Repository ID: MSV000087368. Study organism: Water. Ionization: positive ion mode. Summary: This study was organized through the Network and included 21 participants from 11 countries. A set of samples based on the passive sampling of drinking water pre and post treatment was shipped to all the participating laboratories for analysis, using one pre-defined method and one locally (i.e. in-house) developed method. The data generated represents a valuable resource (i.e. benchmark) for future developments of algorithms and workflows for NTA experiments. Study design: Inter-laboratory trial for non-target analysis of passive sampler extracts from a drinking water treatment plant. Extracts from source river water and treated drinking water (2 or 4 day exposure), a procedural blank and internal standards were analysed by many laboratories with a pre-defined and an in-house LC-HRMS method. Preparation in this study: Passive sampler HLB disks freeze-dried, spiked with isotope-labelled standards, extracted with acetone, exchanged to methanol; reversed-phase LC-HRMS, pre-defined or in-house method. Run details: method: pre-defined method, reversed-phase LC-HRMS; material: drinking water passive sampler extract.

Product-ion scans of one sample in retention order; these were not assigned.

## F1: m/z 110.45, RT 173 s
58.0644  100
59.0721  19
65.0375  4
93.0435  4

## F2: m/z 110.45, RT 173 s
58.0643  100
59.0720  28
65.0363  5
77.0372  4

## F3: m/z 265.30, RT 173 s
56.0486  17
57.0547  17
74.0589  16
75.0650  19
105.1380  23
105.1423  17
123.1485  27
145.0637  100
146.0664  17
146.0698  16
190.0833  41
190.0891  29
191.0910  17
226.1310  17

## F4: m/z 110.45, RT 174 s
58.0643  100
59.0710  23
65.0363  6
93.0421  4

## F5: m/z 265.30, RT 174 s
56.0476  18
57.0536  22
75.0650  16
105.1380  27
123.1470  36
123.1501  39
133.0629  18
145.0620  100
146.0664  29
146.0698  21
190.0852  43
191.0891  25
191.0930  19
226.1289  19

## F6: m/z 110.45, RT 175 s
58.0644  100
59.0710  23
65.0364  6

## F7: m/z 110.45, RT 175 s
58.0644  100
59.0710  27
65.0375  6
69.0311  4
70.0637  4
93.0435  5

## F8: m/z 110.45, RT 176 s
58.0644  100
59.0710  24
65.0375  4
69.0323  7

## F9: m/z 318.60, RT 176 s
126.0632  11
126.0648  11
153.0724  11
182.0414  19
213.0355  14
213.0396  14
213.0437  19
215.0256  14
271.0424  17
311.1511  17
313.1378  14
315.0759  100
316.0809  14
316.0859  15

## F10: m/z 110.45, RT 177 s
58.0644  100
59.0710  29
65.0364  6
65.0386  4
69.0311  6

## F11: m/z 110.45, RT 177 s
58.0643  100
59.0710  31
65.0364  4
69.0334  6
93.0448  4

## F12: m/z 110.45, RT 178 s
58.0643  100
59.0710  20
59.0731  19

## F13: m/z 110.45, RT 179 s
58.0643  100
59.0720  22

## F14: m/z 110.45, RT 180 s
58.0643  100
59.0710  28
65.0375  7

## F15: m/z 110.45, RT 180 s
58.0643  100
59.0720  23
65.0363  5

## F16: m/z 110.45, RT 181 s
58.0643  100
59.0720  23
65.0363  5

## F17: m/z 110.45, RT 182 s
58.0643  100
59.0710  24
65.0375  7

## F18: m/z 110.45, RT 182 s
58.0643  100
59.0710  23
65.0363  4

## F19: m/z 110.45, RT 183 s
58.0643  100
59.0721  24
93.0421  4

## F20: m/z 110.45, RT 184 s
56.0476  5
58.0643  100
59.0721  25
65.0375  4

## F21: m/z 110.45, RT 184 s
56.0476  5
56.0497  5
58.0644  100
59.0710  21
65.0375  5
100.0733  5

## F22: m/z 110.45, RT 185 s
55.0536  5
56.0487  6
58.0644  100
59.0721  23
100.0733  5

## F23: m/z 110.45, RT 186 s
56.0487  4
58.0644  100
59.0710  22
100.0747  4

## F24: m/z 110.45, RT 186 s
58.0644  100
59.0721  28
65.0364  4

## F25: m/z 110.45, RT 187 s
58.0643  100
59.0720  30
65.0375  6

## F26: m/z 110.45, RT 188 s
58.0643  100
59.0720  26
65.0375  5
77.0372  4

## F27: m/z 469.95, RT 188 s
164.9176  20
224.1384  18
438.1619  17
441.7896  18
447.1642  17
452.1444  23
453.1838  22
460.1706  19
462.1844  19
467.1684  31
467.1775  58
467.1866  100
468.1793  18
468.1914  27

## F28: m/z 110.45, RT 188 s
58.0643  100
59.0720  26
65.0363  4

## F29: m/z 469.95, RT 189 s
164.9139  13
224.1362  16
395.1593  19
424.1791  15
438.1500  15
441.7983  13
467.1621  14
467.1682  51
467.1772  100
467.2015  26
468.1791  16
468.1882  20
468.1973  14
468.2064  17

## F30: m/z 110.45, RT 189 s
58.0643  100
59.0720  34
65.0363  7
65.0397  4
77.0372  4
100.0732  5
100.0760  4

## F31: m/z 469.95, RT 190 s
224.1362  12
224.1446  8
395.1454  14
395.1593  10
424.1820  12
424.1878  9
438.1529  11
449.1611  10
467.1833  100
467.1924  72
467.2076  17
468.1791  16
468.1882  18
468.1943  12

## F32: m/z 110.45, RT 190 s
55.0526  5
58.0643  100
59.0720  32
65.0363  5
77.0385  4
98.0682  6
98.0724  4
100.0733  6
100.0761  7

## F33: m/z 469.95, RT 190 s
224.1342  14
224.1384  13
224.1426  12
323.1126  8
395.1455  18
395.1511  25
424.1736  8
424.1793  13
438.1590  8
467.1532  7
467.1805  100
468.1671  9
468.1732  10
468.1854  19

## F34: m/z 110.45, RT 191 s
58.0643  100
59.0720  32
65.0375  5
98.0696  12
100.0733  5

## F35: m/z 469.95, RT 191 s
224.1342  14
224.1363  14
224.1405  12
395.1427  14
395.1483  16
395.1539  16
424.1736  10
424.1793  9
438.1561  9
465.2012  10
467.1835  100
468.1823  23
468.1884  19
468.1975  9

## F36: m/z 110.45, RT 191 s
55.0526  4
58.0644  100
59.0710  29
65.0376  5
98.0697  13

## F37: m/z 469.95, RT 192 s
149.0216  12
164.9178  11
224.1407  38
395.1515  18
395.1571  19
395.1627  14
424.1769  15
424.1827  10
438.1506  10
467.1901  100
467.1962  75
467.2174  10
468.1859  24
468.1950  13

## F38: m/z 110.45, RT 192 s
55.0526  5
58.0644  100
59.0721  30
65.0353  4
65.0376  6
98.0711  13

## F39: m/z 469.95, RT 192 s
224.1344  21
224.1407  29
395.1404  21
395.1459  22
395.1543  21
395.1627  13
424.1682  14
424.1855  13
467.1658  36
467.1779  84
467.1901  100
467.2083  20
468.1828  21
468.1920  22

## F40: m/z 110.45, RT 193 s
58.0644  100
59.0710  24
65.0375  5
65.0398  4
93.0435  4
98.0683  7
98.0710  8

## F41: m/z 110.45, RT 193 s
58.0644  100
59.0677  5
59.0721  24
98.0710  4

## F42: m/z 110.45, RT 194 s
58.0643  100
59.0720  25
65.0375  7

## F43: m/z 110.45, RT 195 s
58.0643  100
59.0720  22
65.0375  4
85.0729  5

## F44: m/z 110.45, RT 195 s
58.0644  100
59.0721  25
65.0375  4
85.0755  5

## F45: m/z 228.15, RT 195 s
55.0526  56
58.0622  35
77.0373  68
78.0323  62
78.0348  53
79.0525  41
79.0537  41
91.0516  100
91.0542  66
93.0692  68
106.0266  71
111.0411  44
155.0676  39
155.0728  40

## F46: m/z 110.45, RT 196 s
58.0644  100
59.0721  27
65.0375  6
85.0742  5

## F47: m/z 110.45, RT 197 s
58.0643  100
59.0721  26
65.0364  7
65.0386  5

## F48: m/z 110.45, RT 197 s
58.0643  100
59.0710  24
65.0375  6

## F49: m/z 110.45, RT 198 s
58.0643  100
59.0721  25
65.0386  5
93.0435  4

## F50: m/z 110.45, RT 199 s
58.0643  100
59.0721  25
65.0375  5

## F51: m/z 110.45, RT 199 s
58.0644  100
59.0721  27
65.0364  6

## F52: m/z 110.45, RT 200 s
58.0644  100
59.0710  28
65.0364  6
77.0373  4

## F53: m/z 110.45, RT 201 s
58.0644  100
59.0710  28
65.0387  5

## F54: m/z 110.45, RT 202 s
58.0644  100
59.0710  23
65.0364  6

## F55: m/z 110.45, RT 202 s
58.0643  100
59.0720  23
65.0375  4

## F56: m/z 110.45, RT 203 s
58.0643  100
59.0710  21
65.0375  5

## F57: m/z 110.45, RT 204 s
58.0643  100
59.0710  23
65.0386  5

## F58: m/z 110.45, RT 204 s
58.0643  100
59.0677  5
59.0720  23

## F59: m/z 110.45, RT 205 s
58.0643  100
59.0721  25

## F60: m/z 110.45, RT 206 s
58.0643  100
59.0731  23
65.0375  5

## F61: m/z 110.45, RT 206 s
58.0644  100
59.0721  25
65.0364  5

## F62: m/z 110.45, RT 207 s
58.0644  100
59.0721  24
65.0364  5

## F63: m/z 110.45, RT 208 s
58.0643  100
59.0710  25
59.0731  17
65.0364  5
65.0386  4
86.0572  5
93.0421  4

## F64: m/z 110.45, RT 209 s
58.0643  100
59.0721  22
86.0598  9

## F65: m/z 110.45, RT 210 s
58.0643  100
59.0721  28
65.0375  6
85.0742  5
86.0572  12

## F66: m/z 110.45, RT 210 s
58.0644  100
59.0721  26
65.0375  4
86.0585  10

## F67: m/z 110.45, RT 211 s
58.0644  100
59.0710  22
65.0375  4
86.0585  6

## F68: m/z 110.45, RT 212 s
58.0643  100
59.0721  22
77.0372  4
86.0585  5

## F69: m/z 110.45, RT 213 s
58.0643  100
59.0721  26
65.0375  5
86.0572  7
91.0529  5
93.0421  4

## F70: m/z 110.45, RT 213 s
58.0644  100
59.0710  20
65.0364  5
86.0585  13
91.0516  8
91.0542  7

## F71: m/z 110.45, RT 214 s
58.0644  100
59.0721  26
65.0375  6
86.0585  18
91.0516  10
93.0435  4

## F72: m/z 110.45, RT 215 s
58.0643  100
59.0710  25
65.0375  6
86.0585  22
91.0515  9

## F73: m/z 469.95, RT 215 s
164.9158  28
311.1139  18
395.1455  27
395.1539  25
424.1736  20
437.1722  18
441.8044  22
443.1657  19
447.1316  17
465.2073  16
467.1593  18
467.1805  100
467.2048  23
468.1763  24

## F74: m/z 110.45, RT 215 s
58.0643  100
59.0667  5
59.0720  24
65.0375  5
65.0397  5
86.0585  24
91.0528  9
93.0434  4

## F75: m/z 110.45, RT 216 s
58.0643  100
59.0721  20
65.0375  5
69.0311  4
86.0585  26
91.0529  6
93.0435  4

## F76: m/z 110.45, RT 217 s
58.0643  100
59.0721  20
65.0375  5
69.0322  4
86.0585  17
91.0515  5

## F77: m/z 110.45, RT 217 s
58.0643  100
59.0666  6
59.0720  29
65.0363  6
65.0386  5
86.0585  17
86.0611  13

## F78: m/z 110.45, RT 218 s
58.0643  100
59.0720  26
65.0363  4
65.0386  5
86.0585  13

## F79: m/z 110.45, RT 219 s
58.0643  100
59.0721  24
65.0364  6
86.0585  11

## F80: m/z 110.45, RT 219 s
58.0643  100
59.0721  22
65.0375  4
86.0585  7

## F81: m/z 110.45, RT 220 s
58.0643  100
59.0721  22
65.0386  4
86.0598  4

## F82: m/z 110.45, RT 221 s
58.0643  100
59.0721  24

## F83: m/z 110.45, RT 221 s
58.0644  100
59.0710  23
65.0375  4

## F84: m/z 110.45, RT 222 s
58.0644  100
59.0721  21
65.0375  4
86.0585  4

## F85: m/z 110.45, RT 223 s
58.0643  100
59.0720  25
65.0375  4

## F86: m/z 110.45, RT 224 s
58.0643  100
59.0720  28
65.0363  6

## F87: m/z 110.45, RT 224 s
58.0644  100
59.0710  23
65.0375  6

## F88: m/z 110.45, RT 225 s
58.0644  100
59.0721  25
65.0375  6

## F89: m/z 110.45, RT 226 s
58.0644  100
59.0721  23
65.0375  4

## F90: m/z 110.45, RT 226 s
58.0644  100
59.0710  25
65.0352  6

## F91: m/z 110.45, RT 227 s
58.0644  100
59.0710  29
65.0387  4
